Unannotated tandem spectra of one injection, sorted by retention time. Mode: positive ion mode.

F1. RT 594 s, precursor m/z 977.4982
158.965, 71 | 216.923, 57 | 226.951, 179 | 291.086, 50 | 349.189, 50 | 416.333, 56 |
456.246, 57 | 647.564, 51 | 691.476, 54 | 815.492, 78 | 840.507, 70 | 841.402, 130 |
841.522, 1000 | 842.538, 585 | 843.297, 54 | 843.438, 62 | 843.516, 239 | 844.452, 50

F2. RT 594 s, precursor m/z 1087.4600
216.919, 93 | 226.955, 164 | 320.874, 71 | 533.406, 55 | 815.346, 87 | 815.398, 63 |
815.502, 1000 | 816.434, 180 | 816.507, 466 | 817.443, 73 | 817.494, 159 | 817.536, 158 |
883.457, 74 | 883.526, 68 | 951.491, 131 | 952.392, 53 | 952.489, 108 | 1019.497, 53

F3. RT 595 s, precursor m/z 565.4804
158.965, 132 | 209.108, 30 | 226.948, 212 | 236.219, 32 | 236.247, 64 | 264.270, 289 |
265.274, 33 | 282.277, 71 | 284.294, 62 | 294.938, 38 | 302.290, 35 | 525.419, 140 |
562.526, 29 | 563.421, 78 | 563.496, 107 | 565.477, 1000

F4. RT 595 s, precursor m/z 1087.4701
176.072, 63 | 226.951, 162 | 421.234, 114 | 542.933, 71 | 813.442, 73 | 815.331, 115 |
815.508, 1000 | 816.457, 222 | 816.509, 568 | 817.366, 89 | 817.438, 132 | 817.516, 134 |
818.523, 180 | 884.488, 100 | 951.379, 125 | 951.490, 159 | 952.392, 84 | 952.472, 104

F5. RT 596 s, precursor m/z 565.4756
158.963, 438 | 226.953, 452 | 252.252, 83 | 264.234, 62 | 264.266, 199 | 265.269, 101 |
294.937, 81 | 520.427, 69 | 522.372, 77 | 523.381, 128 | 525.401, 130 | 527.426, 85 |
543.412, 70 | 562.448, 99 | 562.483, 63 | 563.486, 113 | 563.549, 63 | 565.478, 1000

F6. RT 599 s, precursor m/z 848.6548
158.967, 36 | 200.958, 38 | 223.063, 40 | 226.951, 169 | 293.172, 40 | 309.118, 43 |
336.218, 45 | 347.213, 51 | 349.263, 50 | 363.288, 39 | 479.379, 43 | 510.998, 41 |
547.458, 37 | 711.562, 38 | 745.596, 46 | 845.633, 52 | 846.667, 40 | 848.661, 1000

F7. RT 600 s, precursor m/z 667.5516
158.968, 127 | 176.066, 58 | 208.992, 40 | 209.057, 46 | 226.947, 177 | 227.949, 47 |
266.181, 40 | 294.943, 45 | 311.295, 59 | 430.439, 46 | 551.303, 51 | 598.514, 48 |
599.538, 52 | 629.008, 48 | 664.502, 58 | 664.546, 82 | 665.540, 127 | 667.545, 1000

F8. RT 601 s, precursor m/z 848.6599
158.963, 50 | 179.105, 29 | 216.926, 40 | 218.917, 32 | 226.946, 65 | 335.218, 34 |
337.137, 41 | 363.251, 33 | 444.879, 35 | 445.336, 28 | 447.354, 31 | 614.555, 26 |
647.514, 26 | 844.538, 28 | 844.681, 27 | 845.611, 30 | 846.640, 62 | 848.663, 1000

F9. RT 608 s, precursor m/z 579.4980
143.116, 49 | 147.068, 51 | 149.131, 47 | 161.136, 51 | 162.037, 47 | 283.280, 50 |
321.204, 47 | 374.246, 50 | 536.395, 53 | 537.411, 83 | 539.376, 65 | 539.426, 47 |
540.426, 47 | 541.431, 74 | 577.443, 76 | 577.474, 94 | 577.523, 86 | 579.498, 1000

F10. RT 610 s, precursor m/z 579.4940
134.972, 16 | 189.069, 18 | 314.292, 16 | 322.307, 16 | 513.417, 16 | 535.402, 20 |
537.403, 51 | 541.443, 17 | 557.406, 17 | 576.453, 23 | 576.494, 34 | 577.515, 55 |
579.490, 1000

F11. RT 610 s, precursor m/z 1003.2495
226.948, 262 | 239.097, 81 | 286.965, 72 | 299.048, 127 | 355.019, 80 | 355.070, 228 |
356.060, 71 | 357.009, 73 | 357.066, 144 | 359.023, 166 | 360.029, 97 | 362.024, 73 |
371.113, 127 | 373.074, 73 | 430.088, 92 | 430.918, 89 | 431.076, 119 | 1003.235, 1000

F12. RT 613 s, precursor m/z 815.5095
135.007, 29 | 176.069, 19 | 184.074, 17 | 200.954, 28 | 209.078, 23 | 209.115, 23 |
216.923, 36 | 226.954, 38 | 270.974, 32 | 291.191, 18 | 363.224, 21 | 491.367, 20 |
575.381, 18 | 747.547, 30 | 813.471, 49 | 813.557, 25 | 813.638, 59 | 815.509, 1000

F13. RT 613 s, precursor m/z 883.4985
158.968, 28 | 184.885, 55 | 226.952, 37 | 243.952, 37 | 268.960, 32 | 377.275, 32 |
553.461, 30 | 814.544, 31 | 815.314, 37 | 815.390, 125 | 815.509, 1000 | 816.383, 68 |
816.494, 305 | 817.497, 169 | 818.496, 73 | 827.658, 28 | 880.709, 34 | 881.695, 32

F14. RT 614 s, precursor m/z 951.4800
160.012, 50 | 198.089, 45 | 200.953, 61 | 216.919, 60 | 226.919, 68 | 226.950, 145 |
404.914, 54 | 628.550, 53 | 740.877, 48 | 815.367, 57 | 815.508, 1000 | 816.445, 235 |
816.511, 561 | 817.412, 50 | 817.467, 76 | 817.517, 201 | 818.519, 80 | 951.477, 82

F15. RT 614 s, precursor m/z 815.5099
200.957, 50 | 226.948, 61 | 264.265, 23 | 270.988, 37 | 292.290, 29 | 307.135, 23 |
362.914, 27 | 515.422, 23 | 601.413, 23 | 683.575, 31 | 697.563, 26 | 699.564, 24 |
715.610, 25 | 812.674, 41 | 813.449, 49 | 813.485, 53 | 813.636, 26 | 815.512, 1000

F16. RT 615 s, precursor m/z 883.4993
218.921, 78 | 223.085, 43 | 226.952, 134 | 263.203, 34 | 270.977, 117 | 317.111, 34 |
336.917, 71 | 613.173, 37 | 749.589, 51 | 814.473, 40 | 815.312, 65 | 815.510, 1000 |
816.507, 329 | 817.428, 56 | 817.504, 189 | 818.429, 37 | 852.713, 45 | 880.805, 37

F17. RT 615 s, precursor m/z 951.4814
174.969, 60 | 200.956, 76 | 218.914, 67 | 226.952, 106 | 263.166, 60 | 269.157, 52 |
294.937, 50 | 301.217, 57 | 813.489, 70 | 815.297, 54 | 815.344, 63 | 815.399, 106 |
815.513, 1000 | 816.512, 653 | 817.416, 62 | 817.507, 210 | 818.529, 86 | 948.659, 91

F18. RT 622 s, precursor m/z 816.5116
135.003, 275 | 158.962, 914 | 197.012, 308 | 201.958, 305 | 216.916, 286 | 223.083, 264 |
226.953, 1000 | 270.977, 740 | 297.132, 386 | 304.228, 268 | 321.228, 268 | 337.182, 279 |
351.221, 312 | 681.516, 271 | 748.596, 271 | 813.650, 498 | 814.702, 383 | 814.740, 431

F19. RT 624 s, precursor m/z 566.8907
158.965, 820 | 159.960, 51 | 161.140, 51 | 226.955, 1000 | 227.927, 61 | 284.266, 78 |
294.906, 55 | 294.942, 66 | 311.296, 54 | 427.377, 53 | 495.461, 52 | 525.349, 51 |
525.415, 90 | 527.434, 71 | 529.428, 53 | 531.440, 50 | 563.424, 52 | 564.510, 71

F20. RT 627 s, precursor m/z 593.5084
111.048, 46 | 135.006, 52 | 158.969, 110 | 159.978, 50 | 173.022, 40 | 186.993, 59 |
252.880, 39 | 312.319, 39 | 358.368, 38 | 459.144, 43 | 527.441, 46 | 551.427, 46 |
590.439, 53 | 590.524, 89 | 591.463, 61 | 591.494, 63 | 591.563, 59 | 593.512, 1000

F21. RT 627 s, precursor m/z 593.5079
120.977, 42 | 158.953, 35 | 308.304, 49 | 387.357, 33 | 464.487, 33 | 554.443, 44 |
555.445, 35 | 590.452, 73 | 590.541, 33 | 591.458, 95 | 591.549, 34 | 591.601, 33 |
593.510, 1000

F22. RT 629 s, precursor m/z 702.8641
158.966, 331 | 226.908, 95 | 226.951, 1000 | 227.955, 61 | 228.955, 67 | 294.922, 64 |
362.874, 41 | 362.928, 77 | 363.301, 44 | 503.454, 39 | 565.479, 40 | 603.498, 40 |
633.459, 48 | 699.408, 54 | 699.565, 60 | 700.600, 57 | 700.637, 74 | 700.703, 67

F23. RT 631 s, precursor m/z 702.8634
107.974, 40 | 158.966, 193 | 184.070, 39 | 226.951, 1000 | 227.958, 111 | 251.177, 43 |
294.931, 81 | 362.823, 70 | 362.908, 70 | 489.381, 39 | 495.935, 38 | 569.437, 71 |
601.517, 61 | 633.435, 61 | 699.582, 43 | 699.627, 39 | 700.619, 97 | 700.677, 45

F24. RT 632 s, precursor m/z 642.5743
135.005, 38 | 179.070, 31 | 200.840, 31 | 200.960, 36 | 205.053, 32 | 226.948, 32 |
264.976, 35 | 336.982, 31 | 373.166, 51 | 603.458, 33 | 639.429, 50 | 639.502, 57 |
640.557, 80 | 640.639, 46 | 642.572, 1000

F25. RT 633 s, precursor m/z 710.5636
132.995, 25 | 183.185, 25 | 216.924, 26 | 226.947, 50 | 227.948, 25 | 322.924, 28 |
642.471, 112 | 642.576, 1000 | 643.438, 44 | 643.574, 473 | 644.544, 72 | 644.591, 72 |
645.561, 27 | 668.546, 39 | 707.544, 55 | 707.611, 50 | 708.551, 38 | 708.599, 28

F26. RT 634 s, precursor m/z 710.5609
158.977, 23 | 226.948, 29 | 642.379, 27 | 642.577, 1000 | 643.583, 408 | 644.447, 40 |
644.497, 22 | 644.590, 105 | 645.583, 22 | 707.616, 23 | 708.625, 22

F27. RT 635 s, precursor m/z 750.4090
226.952, 105 | 256.265, 25 | 616.574, 55 | 617.541, 32 | 680.591, 56 | 681.596, 36 |
693.352, 36 | 694.347, 27 | 709.227, 48 | 709.380, 1000 | 710.301, 57 | 710.386, 404 |
711.380, 468 | 712.388, 173 | 713.382, 30 | 747.587, 38 | 748.553, 32 | 750.401, 67

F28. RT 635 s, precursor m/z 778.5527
158.970, 37 | 200.953, 22 | 226.956, 72 | 237.122, 22 | 281.126, 22 | 293.174, 28 |
642.411, 58 | 642.580, 1000 | 643.578, 394 | 644.549, 47 | 644.586, 101 | 645.576, 20 |
673.516, 24 | 775.624, 25

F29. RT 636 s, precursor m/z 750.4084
181.087, 37 | 616.574, 153 | 617.568, 68 | 680.536, 43 | 680.597, 234 | 681.508, 54 |
681.601, 145 | 682.557, 34 | 709.205, 36 | 709.381, 1000 | 710.242, 32 | 710.390, 433 |
711.229, 30 | 711.384, 457 | 712.388, 109 | 713.370, 34 | 747.609, 69 | 748.575, 32

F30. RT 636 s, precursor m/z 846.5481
158.966, 1000 | 180.101, 41 | 221.148, 41 | 226.866, 49 | 226.954, 745 | 233.098, 47 |
300.062, 41 | 474.402, 41 | 642.519, 109 | 642.588, 361 | 643.594, 276 | 644.562, 41 |
683.537, 40 | 843.474, 128 | 843.537, 247 | 844.547, 211 | 844.714, 65 | 846.553, 57

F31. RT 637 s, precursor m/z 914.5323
158.965, 553 | 216.920, 30 | 226.952, 1000 | 227.925, 33 | 227.957, 48 | 247.098, 30 |
294.937, 75 | 642.530, 86 | 642.579, 134 | 643.582, 78 | 644.587, 55 | 680.556, 38 |
843.419, 31 | 843.483, 40 | 843.558, 84 | 844.539, 139 | 848.681, 42 | 912.793, 36

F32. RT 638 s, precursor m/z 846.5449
158.928, 57 | 158.965, 1000 | 226.954, 867 | 304.032, 61 | 419.177, 49 | 642.579, 272 |
643.557, 68 | 643.587, 115 | 644.601, 51 | 645.599, 84 | 680.572, 49 | 709.570, 63 |
843.410, 53 | 843.534, 455 | 843.646, 74 | 844.515, 292 | 844.711, 117 | 846.544, 86

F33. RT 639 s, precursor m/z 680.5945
135.012, 43 | 167.061, 40 | 200.954, 45 | 201.958, 39 | 226.951, 29 | 313.126, 30 |
313.190, 29 | 414.348, 33 | 611.487, 36 | 612.508, 30 | 616.494, 63 | 616.563, 101 |
639.456, 30 | 677.566, 47 | 678.554, 42 | 678.580, 55 | 678.641, 41 | 680.589, 1000

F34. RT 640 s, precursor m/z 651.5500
131.089, 39 | 158.943, 59 | 165.102, 45 | 172.989, 38 | 176.065, 57 | 226.946, 74 |
227.062, 229 | 243.943, 60 | 264.268, 64 | 266.276, 41 | 381.117, 37 | 583.435, 44 |
584.522, 37 | 585.466, 59 | 648.643, 38 | 649.449, 64 | 649.535, 279 | 651.552, 1000

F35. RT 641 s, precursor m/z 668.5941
132.987, 49 | 134.993, 45 | 158.971, 132 | 162.083, 47 | 176.068, 65 | 226.948, 292 |
265.145, 55 | 323.006, 46 | 441.918, 46 | 597.490, 100 | 598.492, 84 | 666.586, 142 |
668.588, 1000

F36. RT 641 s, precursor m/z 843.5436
142.933, 35 | 158.968, 229 | 209.120, 54 | 219.171, 43 | 226.910, 85 | 226.945, 125 |
245.083, 36 | 365.114, 46 | 409.252, 37 | 502.954, 36 | 642.511, 44 | 642.569, 99 |
643.573, 77 | 771.642, 37 | 841.483, 180 | 841.643, 53 | 841.702, 50 | 843.543, 1000

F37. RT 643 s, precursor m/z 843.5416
158.964, 116 | 200.952, 96 | 226.953, 176 | 227.949, 29 | 298.039, 36 | 445.256, 30 |
464.245, 29 | 642.591, 55 | 643.561, 37 | 707.589, 31 | 709.594, 38 | 724.594, 34 |
741.594, 37 | 841.469, 64 | 841.511, 125 | 841.668, 38 | 841.750, 47 | 843.533, 1000

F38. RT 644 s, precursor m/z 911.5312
158.967, 199 | 218.920, 46 | 226.949, 281 | 227.945, 44 | 294.962, 49 | 336.929, 59 |
355.072, 51 | 642.540, 56 | 642.577, 70 | 709.615, 46 | 841.486, 114 | 841.540, 128 |
842.520, 135 | 843.435, 163 | 843.533, 1000 | 844.541, 420 | 845.428, 50 | 845.554, 166

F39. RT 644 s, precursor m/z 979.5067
98.077, 56 | 158.962, 135 | 226.952, 525 | 284.908, 67 | 297.007, 84 | 362.932, 126 |
430.903, 63 | 642.588, 56 | 777.471, 99 | 841.451, 73 | 841.528, 240 | 842.513, 92 |
843.314, 93 | 843.534, 1000 | 844.356, 79 | 844.479, 172 | 844.549, 450 | 845.556, 182

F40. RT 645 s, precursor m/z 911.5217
158.964, 149 | 226.951, 294 | 362.923, 42 | 642.580, 68 | 643.576, 61 | 707.576, 48 |
841.507, 104 | 841.753, 37 | 842.466, 37 | 842.536, 145 | 843.322, 54 | 843.372, 74 |
843.536, 1000 | 844.460, 163 | 844.531, 321 | 845.413, 42 | 845.550, 142 | 846.559, 68

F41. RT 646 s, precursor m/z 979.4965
158.967, 56 | 177.020, 45 | 194.104, 40 | 226.951, 214 | 244.052, 42 | 294.928, 47 |
362.935, 66 | 430.874, 56 | 642.555, 73 | 841.521, 101 | 842.533, 57 | 843.314, 59 |
843.369, 70 | 843.538, 1000 | 844.396, 54 | 844.550, 368 | 845.550, 141 | 911.534, 57

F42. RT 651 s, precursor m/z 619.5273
103.010, 414 | 226.952, 305 | 236.173, 311 | 236.240, 917 | 264.260, 381 | 331.938, 288 |
352.935, 384 | 476.004, 354 | 478.002, 599 | 540.003, 1000 | 554.465, 387 | 558.018, 682 |
616.531, 569 | 616.581, 708 | 617.405, 344 | 617.520, 722 | 617.567, 636 | 619.520, 924

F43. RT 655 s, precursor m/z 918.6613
200.956, 55 | 226.960, 159 | 281.141, 59 | 379.919, 55 | 392.911, 57 | 405.899, 53 |
846.556, 64 | 850.462, 64 | 850.553, 118 | 850.673, 1000 | 851.254, 53 | 851.589, 127 |
851.682, 394 | 852.475, 81 | 852.601, 84 | 852.661, 121 | 854.765, 59 | 916.705, 53

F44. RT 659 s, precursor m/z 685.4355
110.076, 59 | 136.068, 59 | 235.122, 57 | 300.987, 54 | 341.299, 134 | 363.300, 61 |
547.455, 54 | 616.566, 81 | 619.528, 1000 | 620.469, 119 | 620.529, 167 | 621.517, 95 |
683.486, 57 | 683.590, 99 | 683.714, 58 | 685.434, 729

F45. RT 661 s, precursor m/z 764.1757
167.057, 190 | 225.046, 120 | 226.953, 78 | 227.044, 102 | 239.094, 115 | 240.094, 84 |
241.089, 116 | 299.057, 239 | 300.061, 228 | 301.055, 331 | 355.067, 91 | 359.028, 134 |
360.027, 176 | 361.023, 119 | 362.015, 77 | 417.025, 70 | 761.645, 72 | 764.180, 1000

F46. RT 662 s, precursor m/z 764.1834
167.060, 165 | 169.052, 104 | 225.044, 119 | 239.094, 272 | 240.094, 156 | 299.062, 310 |
300.065, 213 | 301.063, 258 | 302.061, 112 | 356.073, 87 | 357.067, 107 | 359.025, 109 |
360.028, 118 | 361.027, 135 | 417.018, 106 | 431.075, 100 | 630.586, 105 | 764.179, 1000

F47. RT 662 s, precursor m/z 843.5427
101.071, 22 | 102.093, 20 | 142.941, 20 | 158.968, 19 | 195.103, 27 | 216.925, 31 |
226.951, 50 | 308.861, 20 | 404.330, 19 | 423.205, 21 | 561.456, 22 | 587.508, 28 |
642.589, 23 | 684.650, 19 | 717.574, 24 | 841.498, 41 | 841.704, 29 | 843.542, 1000

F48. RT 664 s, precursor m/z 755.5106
167.057, 570 | 225.044, 338 | 239.096, 681 | 281.056, 146 | 299.060, 1000 | 300.064, 219 |
341.010, 111 | 344.969, 103 | 355.067, 519 | 359.020, 469 | 360.035, 126 | 415.039, 446 |
416.031, 96 | 429.088, 241 | 430.093, 91 | 503.106, 163 | 619.530, 206 | 620.535, 123

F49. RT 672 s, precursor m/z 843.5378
101.078, 53 | 135.008, 24 | 142.938, 32 | 158.965, 79 | 172.042, 23 | 176.056, 26 |
200.950, 34 | 226.954, 48 | 256.940, 23 | 307.139, 26 | 430.912, 44 | 492.391, 23 |
639.479, 25 | 841.394, 23 | 841.515, 55 | 841.549, 63 | 841.697, 39 | 843.541, 1000

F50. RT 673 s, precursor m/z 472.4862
120.091, 48 | 135.004, 140 | 200.947, 120 | 470.467, 59 | 472.483, 1000

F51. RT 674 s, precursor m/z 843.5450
142.940, 41 | 226.954, 65 | 249.184, 21 | 258.971, 19 | 266.171, 22 | 298.030, 27 |
362.920, 24 | 419.257, 20 | 435.105, 20 | 642.563, 21 | 741.600, 23 | 741.647, 22 |
841.448, 19 | 841.535, 53 | 841.687, 31 | 841.735, 30 | 841.843, 22 | 843.544, 1000

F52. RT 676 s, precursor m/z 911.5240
200.953, 40 | 226.950, 199 | 234.008, 30 | 270.969, 41 | 294.937, 33 | 363.922, 35 |
431.898, 31 | 501.391, 33 | 841.373, 30 | 841.520, 41 | 842.505, 52 | 843.345, 55 |
843.412, 96 | 843.539, 1000 | 844.404, 42 | 844.541, 443 | 845.529, 131 | 846.537, 45

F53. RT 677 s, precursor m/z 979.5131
217.093, 48 | 226.952, 234 | 270.976, 48 | 295.923, 45 | 362.929, 136 | 363.927, 47 |
430.905, 102 | 841.507, 75 | 842.505, 48 | 843.326, 71 | 843.395, 72 | 843.542, 1000 |
844.543, 569 | 845.474, 63 | 845.555, 156 | 846.518, 49 | 977.729, 53

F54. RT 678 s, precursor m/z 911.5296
158.963, 70 | 226.954, 172 | 362.899, 28 | 411.242, 29 | 439.188, 25 | 706.460, 28 |
841.536, 61 | 842.504, 40 | 843.278, 35 | 843.401, 104 | 843.540, 1000 | 844.372, 33 |
844.442, 47 | 844.541, 407 | 845.545, 219 | 846.533, 33 | 846.571, 41 | 911.531, 25

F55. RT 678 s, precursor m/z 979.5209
158.964, 51 | 226.951, 192 | 294.943, 52 | 299.070, 45 | 359.025, 72 | 430.920, 57 |
431.918, 44 | 437.185, 49 | 841.518, 96 | 842.544, 52 | 843.449, 121 | 843.538, 1000 |
844.338, 49 | 844.544, 499 | 845.504, 164 | 846.499, 46 | 912.538, 47 | 979.525, 49

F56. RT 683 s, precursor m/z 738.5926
158.944, 56 | 158.961, 53 | 226.950, 245 | 294.933, 63 | 316.067, 51 | 406.228, 50 |
668.589, 77 | 669.553, 53 | 669.604, 57 | 670.436, 65 | 670.612, 1000 | 671.507, 108 |
671.617, 820 | 672.598, 135 | 674.576, 57 | 700.963, 52 | 736.744, 78 | 736.797, 54

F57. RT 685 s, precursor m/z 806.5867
226.957, 62 | 670.499, 54 | 670.607, 1000 | 671.458, 33 | 671.528, 73 | 671.607, 466 |
672.554, 20 | 672.615, 144 | 673.589, 27 | 674.609, 59 | 803.675, 23

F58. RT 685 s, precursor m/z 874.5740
101.063, 33 | 158.965, 1000 | 159.967, 31 | 181.074, 35 | 214.117, 29 | 226.951, 797 |
227.928, 42 | 227.952, 46 | 318.933, 29 | 670.601, 278 | 671.619, 135 | 718.438, 30 |
731.562, 35 | 785.647, 29 | 844.530, 37 | 870.557, 35 | 871.714, 28 | 871.771, 32

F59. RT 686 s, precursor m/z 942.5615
158.967, 314 | 159.960, 28 | 226.951, 1000 | 227.949, 55 | 228.957, 30 | 294.931, 96 |
670.602, 163 | 671.612, 74 | 672.625, 25

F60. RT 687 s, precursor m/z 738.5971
670.609, 1000 | 671.491, 33 | 671.610, 504 | 672.615, 113 | 674.602, 25

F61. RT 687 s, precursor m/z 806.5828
158.960, 24 | 226.949, 23 | 670.411, 21 | 670.609, 1000 | 671.609, 458 | 672.611, 127

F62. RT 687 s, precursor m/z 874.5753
151.032, 26 | 158.965, 1000 | 159.976, 29 | 226.886, 46 | 226.951, 958 | 227.957, 30 |
239.077, 36 | 270.973, 34 | 329.200, 33 | 461.324, 31 | 503.434, 34 | 604.493, 33 |
670.505, 58 | 670.609, 339 | 671.620, 173 | 672.587, 30 | 672.620, 53 | 870.589, 35

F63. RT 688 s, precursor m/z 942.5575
158.965, 272 | 226.951, 1000 | 227.956, 54 | 294.939, 88 | 670.612, 189 | 671.546, 22 |
671.603, 76

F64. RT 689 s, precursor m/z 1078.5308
158.966, 81 | 226.860, 23 | 226.905, 47 | 226.951, 1000 | 227.959, 55 | 294.936, 225 |
362.926, 151 | 363.925, 22 | 430.901, 53 | 670.603, 37 | 671.615, 25

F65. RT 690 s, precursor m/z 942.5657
158.965, 363 | 226.951, 1000 | 227.960, 34 | 294.934, 95 | 670.518, 26 | 670.608, 169 |
671.607, 75 | 672.626, 40

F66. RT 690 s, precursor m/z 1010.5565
158.967, 275 | 226.951, 1000 | 227.959, 45 | 228.953, 59 | 294.937, 90 | 357.016, 22 |
362.882, 21 | 362.924, 53 | 670.404, 20 | 670.607, 116 | 671.625, 38

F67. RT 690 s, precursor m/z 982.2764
167.060, 387 | 225.045, 440 | 226.949, 246 | 239.095, 849 | 281.048, 159 | 299.060, 1000 |
300.064, 189 | 355.066, 679 | 356.060, 164 | 357.073, 207 | 359.029, 319 | 361.024, 184 |
415.038, 196 | 429.086, 475 | 430.091, 225 | 503.108, 145 | 843.535, 528 | 844.551, 329

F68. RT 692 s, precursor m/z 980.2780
167.056, 397 | 225.043, 407 | 226.949, 217 | 239.094, 711 | 295.102, 243 | 299.058, 1000 |
300.060, 181 | 301.047, 193 | 355.063, 702 | 356.065, 263 | 359.025, 531 | 360.034, 192 |
373.081, 207 | 415.038, 255 | 429.087, 411 | 843.549, 574 | 844.544, 473 | 845.556, 164

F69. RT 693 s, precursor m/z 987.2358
158.972, 92 | 167.060, 100 | 225.044, 174 | 226.953, 598 | 227.034, 127 | 239.094, 127 |
241.084, 118 | 294.936, 117 | 299.060, 94 | 300.056, 96 | 356.064, 96 | 357.068, 103 |
359.027, 116 | 360.024, 152 | 362.928, 158 | 850.636, 104 | 985.231, 817 | 987.238, 1000

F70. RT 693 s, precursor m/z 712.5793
107.970, 49 | 496.284, 45 | 644.591, 1000 | 645.602, 536 | 647.546, 111 | 648.526, 46 |
698.674, 52 | 709.603, 65 | 709.646, 58 | 710.621, 58

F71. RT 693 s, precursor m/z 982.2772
167.058, 298 | 225.042, 456 | 226.950, 513 | 239.095, 922 | 240.097, 275 | 299.061, 1000 |
300.060, 340 | 355.065, 780 | 357.062, 214 | 359.028, 418 | 360.031, 277 | 361.022, 261 |
429.082, 471 | 430.073, 250 | 430.091, 251 | 503.101, 226 | 843.539, 466 | 844.544, 374

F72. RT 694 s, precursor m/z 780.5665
135.000, 45 | 200.953, 125 | 409.955, 43 | 644.429, 75 | 644.597, 1000 | 645.585, 335 |
645.610, 392 | 646.601, 141 | 647.563, 159 | 648.558, 57 | 777.646, 43 | 778.438, 63 |
778.554, 47

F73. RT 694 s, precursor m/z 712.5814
226.956, 47 | 247.201, 31 | 303.187, 36 | 327.147, 31 | 373.259, 39 | 374.228, 32 |
643.585, 31 | 644.436, 49 | 644.597, 1000 | 645.460, 32 | 645.508, 48 | 645.601, 335 |
646.553, 31 | 646.605, 102 | 647.540, 136 | 648.600, 36 | 709.604, 75 | 710.729, 44

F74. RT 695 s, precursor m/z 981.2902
167.058, 391 | 225.043, 399 | 226.954, 809 | 239.094, 889 | 240.100, 187 | 299.058, 1000 |
355.068, 903 | 356.061, 202 | 357.061, 233 | 359.028, 766 | 360.026, 217 | 429.085, 466 |
430.088, 367 | 431.072, 185 | 503.100, 264 | 843.549, 663 | 844.537, 278 | 845.548, 187

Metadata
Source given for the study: animalia
Instrument: maXis
Preparation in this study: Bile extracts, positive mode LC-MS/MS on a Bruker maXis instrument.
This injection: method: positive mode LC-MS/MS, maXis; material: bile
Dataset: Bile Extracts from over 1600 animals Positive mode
